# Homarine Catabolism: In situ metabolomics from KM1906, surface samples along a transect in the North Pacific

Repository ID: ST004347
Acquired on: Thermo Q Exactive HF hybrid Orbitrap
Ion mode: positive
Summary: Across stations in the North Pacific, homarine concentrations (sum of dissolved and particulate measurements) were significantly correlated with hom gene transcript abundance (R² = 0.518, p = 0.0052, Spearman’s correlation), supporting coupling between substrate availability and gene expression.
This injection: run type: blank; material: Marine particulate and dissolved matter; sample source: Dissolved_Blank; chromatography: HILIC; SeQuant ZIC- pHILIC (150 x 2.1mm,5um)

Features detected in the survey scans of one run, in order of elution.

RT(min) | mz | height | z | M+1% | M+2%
20.98 | 240.142 | 1.6e4 | - | - | -
20.99 | 375.937 | 4.7e4 | - | - | -
20.99 | 124.041 | 3.2e4 | - | - | -
20.99 | 125.082 | 2.3e4 | - | - | -
20.99 | 128.082 | 1.5e4 | - | - | -
20.99 | 210.196 | 1.5e4 | - | - | -
21.01 | 96.056 | 6.8e4 | - | - | -
21.01 | 260.151 | 5.9e4 | - | - | -
21.01 | 438.842 | 2.5e4 | - | - | -
21.01 | 213.077 | 2.1e4 | - | - | -
21.01 | 212.212 | 1.6e4 | - | - | -
21.01 | 171.959 | 1.6e4 | - | - | -
21.01 | 255.116 | 1.5e4 | - | - | -
21.01 | 126.091 | 1.5e4 | - | - | -
21.02 | 77.039 | 5.9e4 | - | - | -
21.02 | 85.051 | 4.5e4 | - | - | -
21.02 | 277.098 | 3.6e4 | - | - | -
21.02 | 70.041 | 2.3e4 | - | - | -
21.02 | 367.094 | 1.7e4 | - | - | -
21.02 | 125.107 | 1.6e4 | - | - | -
21.02 | 101.079 | 1.5e4 | - | - | -
21.02 | 84.081 | 1.5e4 | - | - | -
21.04 | 274.894 | 3.1e4 | - | - | -
21.04 | 304.937 | 1.6e4 | - | - | -
21.05 | 252.046 | 3.1e4 | - | - | -
21.05 | 212.165 | 2.1e4 | - | - | -
21.05 | 84.045 | 1.8e4 | - | - | -
21.05 | 261.121 | 1.8e4 | - | - | -
21.05 | 108.045 | 1.7e4 | - | - | -
21.07 | 69.045 | 3.1e4 | - | - | -
21.07 | 97.051 | 1.9e4 | - | - | -
21.07 | 197.154 | 1.8e4 | - | - | -
21.07 | 182.027 | 1.7e4 | - | - | -
21.07 | 130.958 | 1.6e4 | - | - | -
21.07 | 242.914 | 1.5e4 | - | - | -
21.07 | 192.138 | 1.5e4 | - | - | -
21.08 | 156.138 | 1.9e4 | - | - | -
21.08 | 144.081 | 1.7e4 | - | - | -
21.10 | 234.133 | 2.7e4 | - | - | -
21.10 | 261.143 | 2.6e4 | - | - | -
21.10 | 475.893 | 2.5e4 | - | - | -
21.10 | 334.090 | 2.0e4 | - | - | -
21.10 | 314.886 | 2.0e4 | - | - | -
21.10 | 140.107 | 1.6e4 | - | - | -
21.10 | 67.042 | 1.5e4 | - | - | -
21.10 | 229.199 | 1.4e4 | - | - | -
21.12 | 226.053 | 6.2e4 | - | - | -
21.12 | 209.154 | 2.0e4 | - | - | -
21.12 | 135.067 | 1.8e4 | - | - | -
21.12 | 320.884 | 1.6e4 | - | - | -
21.12 | 86.097 | 1.6e4 | - | - | -
21.12 | 113.096 | 1.5e4 | - | - | -
21.12 | 239.932 | 1.5e4 | - | - | -
21.13 | 111.044 | 2.0e4 | - | - | -
21.13 | 113.046 | 1.9e4 | - | - | -
21.15 | 181.939 | 2.7e4 | - | - | -
21.15 | 148.112 | 2.0e4 | - | - | -
21.15 | 259.916 | 2.0e4 | - | - | -
21.15 | 73.065 | 2.0e4 | - | - | -
21.15 | 164.971 | 1.5e4 | - | - | -
21.15 | 128.071 | 1.4e4 | - | - | -
21.16 | 153.127 | 2.3e4 | - | - | -
21.16 | 214.905 | 2.2e4 | - | - | -
21.16 | 170.154 | 2.1e4 | - | - | -
21.16 | 185.154 | 2.1e4 | - | - | -
21.16 | 336.859 | 2.0e4 | - | - | -
21.16 | 311.945 | 1.8e4 | - | - | -
21.16 | 226.904 | 1.6e4 | - | - | -
21.18 | 81.070 | 2.2e4 | - | - | -
21.19 | 127.087 | 1.9e4 | - | - | -
21.19 | 380.859 | 1.8e4 | - | - | -
21.19 | 336.326 | 1.6e4 | - | - | -
21.21 | 298.902 | 2.4e4 | - | - | -
21.21 | 346.982 | 1.9e4 | - | - | -
21.21 | 392.960 | 1.8e4 | - | - | -
21.21 | 334.090 | 1.7e4 | - | - | -
21.21 | 109.076 | 1.6e4 | - | - | -
21.22 | 227.201 | 1.9e4 | - | - | -
21.22 | 149.117 | 1.9e4 | - | - | -
21.22 | 193.095 | 1.7e4 | - | - | -
21.24 | 129.957 | 3.0e4 | - | - | -
21.24 | 462.147 | 2.2e4 | - | - | -
21.24 | 414.836 | 1.9e4 | - | - | -
21.24 | 99.044 | 1.7e4 | - | - | -
21.25 | 250.051 | 3.8e4 | - | - | -
21.25 | 304.937 | 1.9e4 | - | - | -
21.25 | 138.091 | 1.4e4 | - | - | -
21.27 | 99.067 | 1.7e4 | - | - | -
21.27 | 178.123 | 1.7e4 | - | - | -
21.27 | 373.946 | 1.6e4 | - | - | -
21.27 | 179.064 | 1.5e4 | - | - | -
21.29 | 297.960 | 2.4e4 | - | - | -
21.29 | 195.122 | 2.1e4 | - | - | -
21.29 | 234.116 | 1.7e4 | - | - | -
21.29 | 274.274 | 1.6e4 | - | - | -
21.29 | 256.984 | 1.5e4 | - | - | -
21.30 | 496.871 | 2.0e4 | - | - | -
21.30 | 370.982 | 1.9e4 | - | - | -
21.30 | 165.091 | 1.6e4 | - | - | -
21.30 | 212.212 | 1.6e4 | - | - | -
21.33 | 273.960 | 1.6e4 | - | - | -
21.36 | 374.903 | 3.9e4 | - | - | -
21.36 | 418.894 | 2.7e4 | - | - | -
21.36 | 536.863 | 2.1e4 | - | - | -
21.36 | 151.097 | 1.9e4 | - | - | -
21.36 | 164.971 | 1.5e4 | - | - | -
21.38 | 125.038 | 3.5e4 | - | - | -
21.38 | 340.882 | 2.6e4 | - | - | -
21.38 | 336.859 | 1.5e4 | - | - | -
21.38 | 172.133 | 1.5e4 | - | - | -
21.39 | 164.921 | 4.5e4 | - | - | -
21.39 | 412.889 | 1.9e4 | - | - | -
21.39 | 195.138 | 1.8e4 | - | - | -
21.39 | 249.185 | 1.7e4 | - | - | -
21.39 | 362.928 | 1.7e4 | - | - | -
21.39 | 156.077 | 1.6e4 | - | - | -
21.39 | 104.107 | 1.5e4 | - | - | -
21.41 | 129.055 | 1.7e4 | - | - | -
21.41 | 335.978 | 1.5e4 | - | - | -
21.41 | 447.347 | 1.5e4 | - | - | -
21.42 | 124.041 | 2.8e4 | - | - | -
21.46 | 141.051 | 6.3e4 | - | - | -
21.46 | 117.066 | 1.6e4 | - | - | -
21.46 | 447.925 | 1.4e4 | - | - | -
21.47 | 308.886 | 2.5e4 | - | - | -
21.47 | 289.248 | 1.8e4 | - | - | -
21.49 | 240.142 | 1.7e4 | - | - | -
21.50 | 280.911 | 1.7e4 | - | - | -
21.52 | 218.984 | 1.5e4 | - | - | -
21.52 | 220.932 | 1.5e4 | - | - | -
21.53 | 122.006 | 6.3e4 | - | - | -
21.53 | 128.082 | 1.8e4 | - | - | -
21.55 | 107.967 | 2.1e4 | - | - | -
21.55 | 334.090 | 2.0e4 | - | - | -
21.55 | 152.082 | 1.5e4 | - | - | -
21.58 | 265.177 | 2.0e4 | - | - | -
21.58 | 234.115 | 1.9e4 | - | - | -
21.58 | 126.091 | 1.6e4 | - | - | -
21.58 | 355.368 | 1.5e4 | - | - | -
21.60 | 76.059 | 1.7e4 | - | - | -
21.60 | 302.881 | 1.5e4 | - | - | -
21.61 | 274.936 | 2.1e4 | - | - | -
21.63 | 351.937 | 3.8e4 | - | - | -
21.63 | 117.102 | 2.3e4 | - | - | -
21.63 | 197.017 | 2.2e4 | - | - | -
21.63 | 229.199 | 1.6e4 | - | - | -
21.64 | 119.040 | 3.3e4 | - | - | -
21.64 | 100.051 | 1.7e4 | - | - | -
21.66 | 164.930 | 8.9e4 | - | - | -
21.66 | 195.088 | 1.7e4 | - | - | -
21.67 | 129.077 | 2.7e4 | - | - | -
21.67 | 172.097 | 1.5e4 | - | - | -
21.69 | 309.041 | 8.4e4 | - | - | -
21.69 | 89.108 | 8.3e4 | - | - | -
21.69 | 230.085 | 8.0e4 | - | - | -
21.69 | 244.191 | 7.5e4 | - | - | -
21.69 | 226.180 | 6.7e4 | - | - | -
21.69 | 186.944 | 6.6e4 | - | - | -
21.69 | 156.991 | 3.8e4 | - | - | -
21.69 | 89.035 | 3.8e4 | - | - | -
21.69 | 127.075 | 3.4e4 | - | - | -
21.69 | 304.900 | 3.0e4 | - | - | -
21.69 | 167.154 | 2.8e4 | - | - | -
21.69 | 102.067 | 2.7e4 | - | - | -
21.69 | 159.149 | 2.4e4 | - | - | -
21.69 | 226.936 | 2.1e4 | - | - | -
21.69 | 141.139 | 2.1e4 | - | - | -
21.69 | 264.889 | 2.1e4 | - | - | -
21.69 | 140.107 | 2.1e4 | - | - | -
21.69 | 129.066 | 2.0e4 | - | - | -
21.69 | 104.107 | 2.0e4 | - | - | -
21.69 | 212.165 | 1.9e4 | - | - | -
21.69 | 165.091 | 1.9e4 | - | - | -
21.69 | 218.895 | 1.8e4 | - | - | -
21.69 | 127.087 | 1.7e4 | - | - | -
21.69 | 416.373 | 1.7e4 | - | - | -
21.69 | 475.893 | 1.6e4 | - | - | -
21.69 | 506.852 | 1.6e4 | - | - | -
21.69 | 166.050 | 1.6e4 | - | - | -
21.69 | 352.909 | 1.5e4 | - | - | -
21.70 | 96.958 | 8.7e4 | - | - | -
21.70 | 77.039 | 6.1e4 | - | - | -
21.70 | 452.881 | 6.1e4 | - | - | -
21.70 | 142.061 | 4.3e4 | - | - | -
21.70 | 296.918 | 4.1e4 | - | - | -
21.70 | 492.324 | 2.2e4 | - | - | -
21.70 | 198.944 | 2.1e4 | - | - | -
21.70 | 198.950 | 2.0e4 | - | - | -
21.70 | 227.250 | 1.9e4 | - | - | -
21.70 | 100.025 | 1.8e4 | - | - | -
21.70 | 73.065 | 1.7e4 | - | - | -
21.70 | 358.918 | 1.7e4 | - | - | -
21.70 | 299.943 | 1.7e4 | - | - | -
21.70 | 373.946 | 1.6e4 | - | - | -
21.70 | 125.107 | 1.6e4 | - | - | -
21.72 | 157.028 | 3.5e4 | - | - | -
21.72 | 124.097 | 2.6e4 | - | - | -
21.72 | 198.905 | 1.8e4 | - | - | -
21.72 | 374.856 | 1.5e4 | - | - | -
21.74 | 168.123 | 1.6e4 | - | - | -
